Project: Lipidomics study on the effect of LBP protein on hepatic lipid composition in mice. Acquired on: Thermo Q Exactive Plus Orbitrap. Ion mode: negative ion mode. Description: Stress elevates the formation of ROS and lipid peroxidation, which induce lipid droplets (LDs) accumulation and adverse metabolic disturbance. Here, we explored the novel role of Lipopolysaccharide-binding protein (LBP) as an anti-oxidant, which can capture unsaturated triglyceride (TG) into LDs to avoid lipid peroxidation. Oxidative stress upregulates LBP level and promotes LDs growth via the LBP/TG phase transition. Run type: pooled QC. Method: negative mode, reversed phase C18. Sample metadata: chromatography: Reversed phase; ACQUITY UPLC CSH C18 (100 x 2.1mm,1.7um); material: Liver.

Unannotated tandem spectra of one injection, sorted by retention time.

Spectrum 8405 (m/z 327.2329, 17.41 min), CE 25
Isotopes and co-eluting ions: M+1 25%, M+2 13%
283.2424; 10000 / 301.2099; 5705 / 75.0077; 5004 / 203.0048; 2989 / 301.2418; 2814 / 147.8955; 2807 / 198.8644; 2702

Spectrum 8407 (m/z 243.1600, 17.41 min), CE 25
243.1581; 10000 / 174.9550; 8662 / 225.1499; 3455 / 146.9603; 2930 / 110.0233; 1342 / 200.0551; 1218 / 197.2436; 1028 / 125.0960; 875 / 197.1897; 837 / 109.1275; 742 / 193.8827; 711 / 210.0369; 683

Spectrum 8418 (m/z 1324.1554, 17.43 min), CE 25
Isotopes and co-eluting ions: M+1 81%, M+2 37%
301.2149; 10000 / 130.9775; 1832 / 148.1712; 1787 / 107.8828; 1597

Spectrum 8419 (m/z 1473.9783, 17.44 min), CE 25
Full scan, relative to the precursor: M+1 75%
279.2313; 10000 / 152.9948; 4500 / 415.2252; 3738 / 301.2425; 3440 / 301.2021; 3289 / 397.1542; 2390 / 281.2500; 2308 / 425.1465; 2111 / 159.8243; 2098 / 476.8336; 2078 / 160.0540; 1775 / 219.9785; 1652

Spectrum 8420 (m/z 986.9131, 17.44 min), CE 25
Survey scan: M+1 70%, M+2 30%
301.2071; 10000 / 309.2791; 7412 / 301.2453; 4734 / 689.0117; 3555 / 589.7654; 3198 / 154.1294; 3130

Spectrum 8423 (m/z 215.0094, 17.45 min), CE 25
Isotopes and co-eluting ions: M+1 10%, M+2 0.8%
215.0092; 10000 / 215.1275; 104 / 215.0587; 70 / 214.9608; 67 / 214.9705; 61

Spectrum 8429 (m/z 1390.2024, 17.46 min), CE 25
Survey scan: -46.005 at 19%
301.2299; 10000 / 144.9113; 4084 / 180.9774; 3660 / 168.0646; 3325 / 1139.3849; 3267 / 744.6861; 3220

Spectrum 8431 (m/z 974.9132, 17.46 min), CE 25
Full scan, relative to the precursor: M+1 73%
227.8744; 10000 / 301.2266; 6938 / 431.2043; 5264 / 76.9800; 4834

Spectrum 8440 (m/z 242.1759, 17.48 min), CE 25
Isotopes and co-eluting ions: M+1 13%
242.1758; 10000 / 225.1493; 1488

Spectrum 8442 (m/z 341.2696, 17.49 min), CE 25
75.0076; 10000 / 297.2436; 5444 / 341.2714; 3933 / 283.2633; 2915 / 301.2185; 2891 / 239.0408; 2585 / 229.1768; 2581 / 281.0877; 2456 / 89.0231; 1899 / 82.1167; 1799 / 298.7067; 1710 / 199.0340; 1613 / 106.1292; 1504 / 242.8649; 1453

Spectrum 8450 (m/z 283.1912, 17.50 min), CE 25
283.1944; 10000 / 265.1808; 1718 / 239.2015; 940

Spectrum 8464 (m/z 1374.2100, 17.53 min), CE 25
301.2271; 10000 / 1099.6738; 3596 / 349.3031; 3284 / 186.8155; 3279 / 254.8866; 3169 / 961.7260; 3159 / 84.0691; 2842

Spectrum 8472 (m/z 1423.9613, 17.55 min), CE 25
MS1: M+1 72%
279.2323; 10000 / 301.2369; 8540 / 301.2002; 8467 / 1423.9541; 7529 / 253.2155; 5518 / 110.9497; 4304 / 200.1050; 4177 / 255.2335; 4160 / 78.9572; 3933 / 220.9133; 3882 / 267.7496; 3801 / 150.9039; 3547

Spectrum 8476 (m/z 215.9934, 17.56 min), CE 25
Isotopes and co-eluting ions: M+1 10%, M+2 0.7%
215.9935; 10000 / 144.0077; 172 / 157.8623; 91 / 125.8722; 61

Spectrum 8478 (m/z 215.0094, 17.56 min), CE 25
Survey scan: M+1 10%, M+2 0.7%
215.0092; 10000 / 182.8581; 80

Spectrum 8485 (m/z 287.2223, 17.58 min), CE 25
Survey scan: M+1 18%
287.2233; 10000 / 92.9269; 1532 / 226.8810; 1035 / 213.9908; 1024 / 145.0715; 1011

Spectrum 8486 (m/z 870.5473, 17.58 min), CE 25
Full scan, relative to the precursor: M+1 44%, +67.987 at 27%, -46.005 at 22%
112.9845; 10000 / 226.7817; 8833 / 301.2185; 8730 / 226.8060; 7485 / 224.8114; 4739 / 226.8476; 4023

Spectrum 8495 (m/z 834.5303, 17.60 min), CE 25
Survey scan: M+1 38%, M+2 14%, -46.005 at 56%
283.2627; 10000 / 303.2331; 8999 / 766.5300; 4785 / 227.8781; 4634 / 301.2148; 4412 / 419.2572; 3577 / 747.5006; 2756 / 168.0733; 2668 / 602.5724; 2627 / 172.0340; 2473 / 231.9338; 2335

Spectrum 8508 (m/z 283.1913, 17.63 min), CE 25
283.1953; 10000 / 265.1800; 2026 / 221.1909; 972 / 144.9067; 841

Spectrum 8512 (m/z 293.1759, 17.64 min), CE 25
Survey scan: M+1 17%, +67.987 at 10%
236.1049; 10000 / 221.1542; 7495 / 293.1776; 6499 / 193.1589; 1842 / 220.1464; 1542 / 208.0638; 1147 / 249.1850; 974 / 236.1324; 274 / 236.0771; 256 / 255.1568; 192 / 192.1153; 177 / 176.9699; 167

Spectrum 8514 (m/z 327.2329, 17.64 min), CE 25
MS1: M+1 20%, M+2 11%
283.2432; 10000 / 301.2351; 8736 / 301.1995; 4806 / 110.9431; 4055 / 75.0077; 3570 / 197.9733; 3497 / 224.8747; 3331 / 281.2505; 3317 / 115.1280; 3295 / 90.0396; 3144 / 246.7446; 3094

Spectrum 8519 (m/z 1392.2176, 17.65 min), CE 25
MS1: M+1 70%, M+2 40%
228.3887; 10000 / 90.9827; 6265 / 173.1112; 5977 / 143.1941; 5234

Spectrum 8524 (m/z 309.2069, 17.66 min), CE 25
174.9558; 10000 / 293.2126; 9326 / 149.0967; 8027 / 231.1699; 3804

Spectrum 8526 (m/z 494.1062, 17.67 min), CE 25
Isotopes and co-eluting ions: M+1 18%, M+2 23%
458.1280; 10000 / 494.1040; 5913 / 228.7579; 3831 / 456.1319; 3625 / 301.2237; 2605 / 389.9945; 2008 / 110.9449; 1770 / 295.8935; 1744 / 93.0685; 1615

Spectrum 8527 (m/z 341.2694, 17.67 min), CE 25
75.0076; 10000 / 297.2439; 4712 / 283.2636; 3542 / 281.0884; 2952 / 239.0402; 2467 / 230.2532; 2427 / 341.2724; 1893 / 222.8391; 1572 / 145.0545; 1411

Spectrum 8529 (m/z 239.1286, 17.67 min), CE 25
102.9557; 10000 / 195.1386; 8193 / 239.1262; 6519 / 195.1025; 2522 / 223.0285; 2231 / 206.9405; 1600

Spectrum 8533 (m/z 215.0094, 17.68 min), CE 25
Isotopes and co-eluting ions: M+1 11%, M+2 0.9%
215.0092; 10000 / 182.8591; 108

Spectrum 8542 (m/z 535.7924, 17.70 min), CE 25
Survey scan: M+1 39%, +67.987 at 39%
329.7878; 10000 / 301.2311; 9521 / 294.8810; 7153 / 374.3376; 7144 / 82.8753; 6475 / 89.8993; 6436 / 275.2193; 6343

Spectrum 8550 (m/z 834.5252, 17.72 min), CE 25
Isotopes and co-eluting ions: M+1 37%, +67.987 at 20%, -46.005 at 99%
303.2335; 10000 / 283.2645; 8335 / 301.2148; 7925 / 766.5396; 5425 / 529.3197; 3955 / 530.1155; 3408 / 87.9368; 2947 / 274.9894; 2844

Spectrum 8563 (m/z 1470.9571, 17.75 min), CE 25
279.2338; 10000 / 227.8548; 5762 / 301.2380; 4583 / 1088.1072; 3945 / 738.9846; 3413 / 561.6478; 3403 / 226.0696; 3127 / 119.8385; 2900
